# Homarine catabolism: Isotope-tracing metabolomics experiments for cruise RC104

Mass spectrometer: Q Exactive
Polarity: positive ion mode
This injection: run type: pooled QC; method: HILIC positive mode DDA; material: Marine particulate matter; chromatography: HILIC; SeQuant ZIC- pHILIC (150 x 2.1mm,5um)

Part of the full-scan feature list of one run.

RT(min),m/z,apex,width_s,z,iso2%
22.14,186.9439,1.3e4,52,-,-
22.14,125.0469,1.2e4,30,-,-
22.14,147.0076,1.1e4,32,-,-
22.14,143.1542,1.0e4,59,-,-
22.14,103.0869,9.5e3,42,-,-
22.16,217.0885,3.3e4,44,-,-
22.16,142.0478,1.7e4,12,-,-
22.16,214.9020,7.9e3,37,-,-
22.16,123.0097,7.7e3,8,-,-
22.18,184.0372,1.2e4,21,-,-
22.18,199.9959,8.9e3,42,-,-
22.21,329.9637,1.1e4,94,-,-
22.21,286.9851,1.0e4,108,-,-
22.21,308.9899,9.9e3,53,-,-
22.21,191.9569,8.8e3,33,-,-
22.21,157.1334,8.0e3,19,-,-
22.25,97.0400,1.2e4,141,-,-
22.25,132.1018,1.2e4,26,-,-
22.25,254.9652,1.1e4,23,-,-
22.25,241.9985,8.0e3,40,-,-
22.27,73.0783,1.1e4,15,-,-
22.27,122.9698,8.8e3,10,-,-
22.27,243.0162,8.7e3,26,-,-
22.29,73.5323,3.9e4,24,-,-
22.29,164.1432,2.6e4,65,-,-
22.29,187.1261,1.0e4,71,-,-
22.29,188.9231,9.2e3,7,-,-
22.32,434.9289,9.6e3,6,-,-
22.34,136.9708,2.0e4,83,-,-
22.34,273.2532,1.6e4,44,-,-
22.34,62.9824,9.6e3,35,-,-
22.34,343.2950,8.1e3,29,-,-
22.36,119.0396,5.0e4,18,-,-
22.36,142.0477,1.6e4,5,-,-
22.36,144.0308,9.5e3,67,-,-
22.39,256.2631,1.0e4,39,-,-
22.39,88.0890,9.7e3,20,-,-
22.39,186.0541,8.3e3,30,-,-
22.41,418.9514,8.2e3,33,-,-
22.43,243.2065,8.5e3,22,-,-
22.45,142.9962,9.6e3,45,-,-
22.45,642.8865,8.5e3,22,-,-
22.45,179.0636,8.4e3,22,-,-
22.45,110.0603,8.4e3,58,-,-
22.48,142.0478,1.6e4,8,-,-
22.48,313.1429,1.1e4,19,-,-
22.48,268.9768,8.8e3,15,-,-
22.48,95.0859,8.7e3,37,-,-
22.50,158.1538,9.3e3,52,-,-
22.53,283.9536,1.0e4,44,-,-
22.53,244.0233,9.9e3,23,-,-
22.53,434.9290,8.9e3,21,-,-
22.53,125.1073,8.7e3,28,-,-
22.53,524.8965,7.7e3,18,-,-
22.57,89.0795,1.5e4,36,-,-
22.57,236.9530,1.3e4,125,-,-
22.57,88.0891,9.8e3,41,-,-
22.57,245.0196,8.1e3,11,-,-
22.59,156.9825,2.8e4,34,-,-
22.59,214.1097,1.6e4,8,-,-
22.59,142.0477,1.5e4,18,-,-
22.59,128.9534,1.0e4,70,-,-
22.59,648.8839,9.2e3,8,-,-
22.62,179.0538,1.0e4,32,-,-
22.64,256.9754,8.5e3,64,-,-
22.64,109.0762,8.2e3,19,-,-
22.66,165.0638,5.1e4,44,-,-
22.66,117.0660,1.0e4,30,-,-
22.66,143.1542,1.0e4,21,-,-
22.66,128.0706,8.1e3,14,-,-
22.66,238.0346,7.8e3,21,-,-
22.68,157.1334,9.6e3,31,-,-
22.68,197.9718,9.4e3,36,-,-
22.68,181.9941,9.1e3,85,-,-
22.68,222.1122,8.6e3,19,-,-
22.68,226.1798,8.4e3,30,-,-
22.71,145.1082,1.4e4,91,-,-
22.73,156.9824,2.8e4,12,-,-
22.73,115.0601,1.3e4,58,-,-
22.73,75.0940,9.4e3,24,-,-
22.73,144.0430,8.7e3,14,-,-
22.73,123.0161,8.6e3,8,-,-
22.75,123.0490,5.1e4,19,-,-
22.75,127.0172,1.2e4,8,-,-
22.75,72.0853,9.2e3,21,-,-
22.75,186.0541,9.1e3,15,-,-
22.78,115.5572,2.0e4,14,-,-
22.78,503.9105,1.3e4,7,-,-
22.78,153.0504,1.0e4,76,-,-
22.78,392.2869,9.1e3,63,-,-
22.80,73.0784,8.2e3,38,-,-
22.82,97.0845,1.3e4,194,-,-
22.85,159.0302,2.2e4,64,-,-
22.85,199.1691,9.0e3,43,-,-
22.87,186.0164,1.0e4,10,-,-
22.87,495.8826,1.0e4,11,-,-
22.87,101.0348,1.0e4,104,-,-
22.87,324.9675,9.1e3,18,-,-
22.87,89.0601,8.8e3,7,-,-
22.87,123.0551,7.9e3,46,-,-
22.87,260.9970,7.9e3,36,-,-
22.89,214.0694,1.8e4,10,-,-
22.89,201.0298,1.6e4,56,-,-
22.89,245.0196,1.3e4,7,-,-
22.89,169.0469,1.2e4,32,-,-
22.89,415.9809,1.1e4,45,-,-
22.89,543.9407,1.1e4,26,-,-
22.89,112.0507,1.0e4,82,-,-
22.89,544.9375,8.5e3,17,-,-
22.89,468.9045,7.9e3,18,-,-
22.92,142.0479,2.3e4,15,-,-
22.92,186.9607,1.6e4,123,-,-
22.92,141.0218,1.0e4,21,-,-
22.92,145.0187,9.7e3,15,-,-
22.92,159.9746,9.2e3,27,-,-
22.94,94.5440,2.9e4,52,-,-
22.94,647.8828,1.6e4,76,-,-
22.94,330.9749,1.4e4,45,-,-
22.94,126.0204,1.1e4,20,-,-
22.97,300.9651,1.6e4,80,-,-
22.97,199.9959,8.0e3,20,-,-
22.99,319.1140,1.5e4,53,-,-
22.99,115.0589,1.4e4,30,-,-
22.99,259.0203,1.2e4,71,-,-
22.99,75.0940,1.2e4,78,-,-
22.99,178.0139,1.2e4,17,-,-
22.99,88.1125,1.1e4,42,-,-
23.01,436.3414,2.1e4,8,-,-
23.01,392.2869,1.7e4,19,-,-
23.01,229.9495,1.7e4,80,-,-
23.01,123.0652,1.6e4,15,-,-
23.01,184.0316,9.5e3,22,-,-
23.01,178.0824,8.1e3,41,-,-
23.04,67.0423,2.5e4,425,-,-
23.04,210.0581,2.5e4,58,-,-
23.04,132.1019,1.2e4,26,-,-
23.04,66.0345,9.7e3,41,-,-
23.04,199.0125,9.0e3,18,-,-
23.04,104.0306,7.7e3,12,-,-
23.04,179.0636,7.5e3,11,-,-
23.06,542.9395,1.6e4,41,-,-
23.06,143.1541,1.1e4,9,-,-
23.06,256.9753,1.1e4,21,-,-
23.06,346.9495,1.1e4,16,-,-
23.06,245.0196,1.1e4,7,-,-
23.06,72.0775,1.0e4,53,-,-
23.06,747.8299,9.2e3,14,-,-
23.08,496.9167,3.0e4,69,1,-
23.08,164.0533,2.2e4,56,-,-
23.08,141.0063,1.3e4,62,-,-
23.08,125.1073,9.0e3,15,-,-
23.08,418.9512,8.6e3,18,-,-
23.10,156.9824,5.3e4,25,-,-
23.10,184.0372,1.3e4,62,-,-
23.10,241.9985,1.3e4,49,-,-
23.10,524.8962,1.1e4,13,-,-
23.10,118.1227,1.1e4,118,-,-
23.10,112.0997,1.1e4,67,-,-
23.10,226.0529,1.0e4,37,-,-
23.10,649.8809,1.0e4,42,-,-
23.10,74.0330,9.5e3,9,-,-
23.10,218.0026,9.4e3,9,-,-
23.10,353.9806,8.5e3,26,-,-
23.12,83.0379,3.9e4,18,-,-
23.12,396.9695,3.7e4,98,-,-
23.12,412.9469,2.2e4,80,1,-
23.12,512.8943,1.5e4,44,-,-
23.12,89.0795,1.5e4,23,-,-
23.12,243.0162,1.3e4,45,-,-
23.12,123.1122,1.1e4,8,-,-
23.12,175.9808,1.1e4,15,-,-
23.12,101.1076,9.6e3,21,-,-
23.12,234.9808,8.1e3,11,-,-
23.15,247.9828,3.7e4,99,-,-
23.15,232.9834,3.5e4,77,-,-
23.15,184.0291,2.7e4,74,-,-
23.15,185.0258,2.0e4,55,-,-
23.15,142.0016,1.9e4,26,-,-
23.15,126.0348,1.7e4,78,-,-
23.15,135.1015,1.5e4,75,-,-
23.15,98.9888,1.3e4,74,-,-
23.15,94.0512,8.0e3,22,-,-
23.17,345.9413,2.8e4,71,-,-
23.17,144.0516,2.5e4,107,-,-
23.17,352.9796,2.2e4,51,-,-
23.17,320.1089,2.1e4,24,-,-
23.17,123.0156,1.8e4,42,-,-
23.17,279.0009,1.4e4,64,-,-
23.17,242.9954,1.3e4,65,-,-
23.17,543.9401,1.1e4,16,-,-
23.17,147.0076,1.1e4,29,-,-
23.17,304.9364,1.0e4,52,-,-
23.17,187.1261,8.7e3,15,-,-
23.17,123.0191,7.6e3,19,-,-
23.19,73.5323,5.3e4,46,-,-
23.19,242.0193,1.5e4,66,-,-
23.19,114.1045,1.4e4,100,-,-
23.21,501.9130,2.3e4,28,-,-
23.21,397.9705,1.8e4,38,-,-
23.21,286.9851,1.3e4,49,-,-
23.21,183.0805,1.2e4,35,-,-
23.21,274.9975,9.6e3,19,-,-
23.21,454.9599,8.4e3,19,-,-
23.21,664.8619,7.8e3,9,-,-
23.24,143.0549,3.9e4,90,-,-
23.24,233.9801,3.7e4,96,-,-
23.24,167.0430,1.9e4,30,-,-
23.24,416.9775,1.4e4,53,-,-
23.24,126.0203,1.4e4,71,-,-
23.24,499.9512,8.4e3,15,-,-
23.26,99.9877,1.9e4,37,-,-
23.26,159.9745,1.3e4,46,-,-
23.26,141.0612,1.3e4,23,-,-
23.26,103.5511,1.3e4,25,-,-
23.26,163.5244,1.2e4,22,-,-
23.26,253.9520,1.2e4,85,-,-
23.26,179.0536,1.2e4,14,-,-
23.26,470.9376,1.1e4,20,-,-
23.26,145.0186,1.0e4,16,-,-
23.26,80.9802,9.3e3,15,-,-
23.26,117.1388,8.9e3,12,-,-
23.26,95.0859,8.9e3,18,-,-
23.26,375.1156,8.7e3,10,-,-
23.26,125.9861,7.7e3,10,-,-
23.28,240.0217,5.3e4,74,-,-
23.28,226.0211,4.9e4,87,-,-
23.28,331.0103,2.3e4,71,-,-
23.28,518.8921,1.5e4,13,-,-
23.28,74.0930,1.5e4,27,-,-
23.28,648.8838,1.3e4,19,-,-
23.28,228.1050,1.2e4,27,-,-
23.28,97.9855,1.1e4,20,-,-
23.31,224.0364,3.6e4,42,-,-
23.31,122.6880,2.7e4,31,-,-
23.31,398.9670,2.5e4,26,-,-
23.31,123.3940,2.3e4,23,-,-
23.31,200.0340,1.8e4,69,-,-
23.31,240.0139,1.5e4,53,-,-
23.31,123.0552,9.9e3,19,-,-
23.31,88.1125,9.7e3,48,-,-
23.33,247.9601,2.8e4,80,-,-
23.33,164.0802,1.8e4,23,-,-
23.33,186.0541,1.6e4,45,-,-
23.33,125.0469,1.6e4,48,-,-
23.33,498.9143,1.4e4,53,-,-
23.33,127.0172,1.4e4,37,-,-
23.33,225.0372,1.3e4,20,-,-
23.33,178.0139,1.1e4,37,-,-
23.33,72.0853,9.6e3,22,-,-
23.33,153.0504,9.2e3,16,-,-
23.33,197.9717,8.4e3,23,-,-
23.35,214.0693,2.9e4,27,-,-
23.35,238.0346,1.4e4,57,-,-
23.35,502.9141,1.4e4,63,-,-
23.35,663.8602,1.2e4,40,-,-
23.35,226.0340,1.2e4,56,-,-
23.35,386.9676,9.6e3,11,-,-
23.37,271.0076,2.9e4,91,-,-
23.37,319.1153,2.3e4,11,-,-
23.37,453.9735,2.0e4,15,-,-
23.37,167.0126,1.5e4,60,-,-
23.37,223.0207,9.8e3,18,-,-
23.37,119.9948,9.5e3,16,-,-
23.37,255.9620,8.9e3,17,-,-
23.37,89.0601,8.6e3,15,-,-
23.37,100.0317,8.3e3,14,-,-
23.37,153.0327,8.1e3,41,-,-
23.39,222.0571,2.6e4,94,-,-
23.39,301.9515,2.3e4,80,-,-
23.39,747.8296,1.3e4,9,-,-
23.39,273.9393,1.2e4,20,-,-
23.39,544.9372,1.1e4,20,-,-
23.39,519.8881,1.0e4,27,-,-
23.39,308.9899,9.0e3,12,-,-
23.39,62.9824,8.2e3,7,-,-
23.41,168.0501,1.9e4,25,-,-
23.41,344.9549,1.9e4,90,-,-
23.41,96.0447,1.2e4,55,-,-
23.41,283.9536,8.5e3,19,-,-
23.41,158.1650,8.3e3,10,-,-
23.44,83.0378,4.3e4,7,-,-
23.44,140.0667,4.2e4,94,-,-
23.44,414.9800,2.5e4,106,-,-
23.44,141.0049,2.4e4,59,-,-
23.44,186.0358,2.3e4,62,-,-
23.44,77.0392,2.2e4,31,-,-
23.44,203.0063,1.8e4,50,-,-
23.44,188.9231,1.4e4,75,-,-
23.44,198.9874,1.3e4,20,-,-
23.44,143.1541,1.0e4,34,-,-
23.44,219.9891,9.9e3,14,-,-
23.46,203.9931,2.8e4,93,-,-
23.46,191.9569,2.0e4,23,-,-
23.46,123.0657,1.5e4,38,-,-
23.46,256.9753,1.4e4,39,-,-
23.46,194.0773,8.9e3,10,-,-
23.46,199.1691,8.7e3,10,-,-
23.48,216.0050,2.3e4,72,-,-
23.48,105.0449,2.0e4,14,-,-
23.48,123.3940,1.8e4,19,-,-
23.48,214.9017,1.7e4,37,-,-
23.48,312.0157,1.7e4,13,-,-
23.48,79.0184,1.3e4,12,-,-
23.48,118.1227,1.3e4,60,-,-
23.48,179.0537,9.8e3,8,-,-
23.48,157.0305,9.7e3,18,-,-
23.48,219.9705,9.6e3,22,-,-
23.48,390.9387,9.1e3,11,-,-
23.48,88.0891,9.0e3,37,-,-
23.48,271.9734,8.2e3,26,-,-
23.48,101.0794,7.5e3,10,-,-
23.51,285.9740,1.4e4,22,-,-
23.51,136.0617,1.3e4,31,-,-
23.51,95.0399,9.6e3,15,-,-
23.51,603.8935,8.8e3,16,-,-
23.53,115.0591,1.7e4,11,-,-
23.53,74.5311,1.6e4,35,-,-
23.53,304.9363,1.1e4,19,-,-
23.53,92.5415,8.6e3,16,-,-
23.55,111.5409,1.4e4,21,-,-
23.55,503.9105,1.3e4,68,-,-
23.55,218.0025,1.1e4,22,-,-
23.55,225.9837,9.8e3,13,-,-
23.55,226.0528,9.5e3,15,-,-
23.55,316.9949,8.5e3,7,-,-
23.58,175.9898,1.5e4,69,-,-
23.58,285.9884,9.3e3,16,-,-
23.60,198.0090,5.2e4,11,-,-
23.60,159.0302,3.0e4,38,-,-
23.60,183.0348,1.6e4,69,-,-
23.60,89.0601,9.9e3,12,-,-
23.63,109.0762,1.2e4,12,-,-
23.63,473.9006,1.0e4,9,-,-
23.63,186.1851,9.6e3,19,-,-
23.63,180.9973,9.2e3,25,-,-
23.63,62.9824,9.1e3,11,-,-
23.63,155.1063,8.8e3,18,-,-
23.63,236.9529,8.7e3,28,-,-
23.65,517.8905,2.0e4,57,-,-
23.65,165.0507,1.5e4,48,-,-
23.65,102.0133,1.5e4,83,-,-
23.65,259.0082,9.7e3,12,-,-
23.67,208.9667,1.1e4,16,-,-
23.67,95.0859,9.1e3,11,-,-
23.69,165.0638,4.5e4,15,-,-
23.69,192.9538,1.7e4,62,-,-
23.69,123.0155,1.6e4,17,-,-
23.69,88.0226,1.3e4,15,-,-
23.69,174.9930,1.2e4,82,-,-
23.69,169.0469,9.3e3,15,-,-
23.69,153.0504,9.1e3,11,-,-
23.69,327.9431,9.0e3,21,-,-
23.69,156.9849,8.2e3,14,-,-
23.69,126.0662,7.7e3,8,-,-
23.71,198.0091,3.8e4,29,-,-
23.71,89.0795,1.7e4,35,-,-
23.71,303.9283,1.2e4,64,-,-
23.71,370.9904,1.0e4,10,-,-
23.71,287.9509,9.7e3,8,-,-
23.71,66.0345,8.0e3,14,-,-
23.73,151.0351,5.3e4,93,-,-
23.73,200.0420,4.4e4,96,-,-
23.73,161.0499,1.8e4,25,-,-
23.76,329.9637,1.7e4,68,-,-
23.76,123.0150,1.5e4,88,-,-
23.76,71.0691,1.1e4,35,-,-
23.76,243.0160,9.9e3,11,-,-
23.76,119.9948,9.4e3,10,-,-
23.76,62.0244,8.3e3,18,-,-
23.78,156.9824,5.1e4,38,-,-
23.78,99.9709,3.1e4,81,-,-
23.78,142.0018,2.1e4,61,-,-
23.78,115.0948,1.4e4,98,-,-
23.78,308.9568,8.1e3,17,-,-
23.80,270.0108,2.9e4,10,-,-
23.80,273.1263,2.8e4,81,-,-
23.80,105.0449,2.4e4,13,-,-
23.80,142.0032,2.2e4,14,-,-
23.80,290.9973,1.0e4,11,-,-
23.80,146.9801,9.4e3,13,-,-
23.80,217.0059,9.2e3,10,-,-
23.80,181.9941,8.9e3,16,-,-
23.80,91.0546,8.5e3,20,-,-
23.83,123.3941,1.8e4,11,-,-
23.83,330.9748,1.3e4,14,-,-
23.83,415.9810,1.2e4,18,-,-
23.83,88.0234,1.2e4,10,-,-
23.83,112.0996,1.1e4,17,-,-
23.83,95.0399,1.1e4,14,-,-
23.83,143.1065,8.7e3,11,-,-
23.83,109.1014,7.6e3,20,-,-
23.85,145.9342,3.0e4,41,-,-
23.85,95.0476,2.4e4,63,-,-
23.85,194.0774,1.1e4,11,-,-
23.87,201.0204,1.9e4,38,-,-
23.87,200.0445,9.8e3,46,-,-
23.87,216.9979,9.0e3,14,-,-
23.90,145.0275,3.4e4,64,-,-
23.90,142.0035,2.7e4,21,-,-
23.90,368.9573,1.3e4,116,-,-
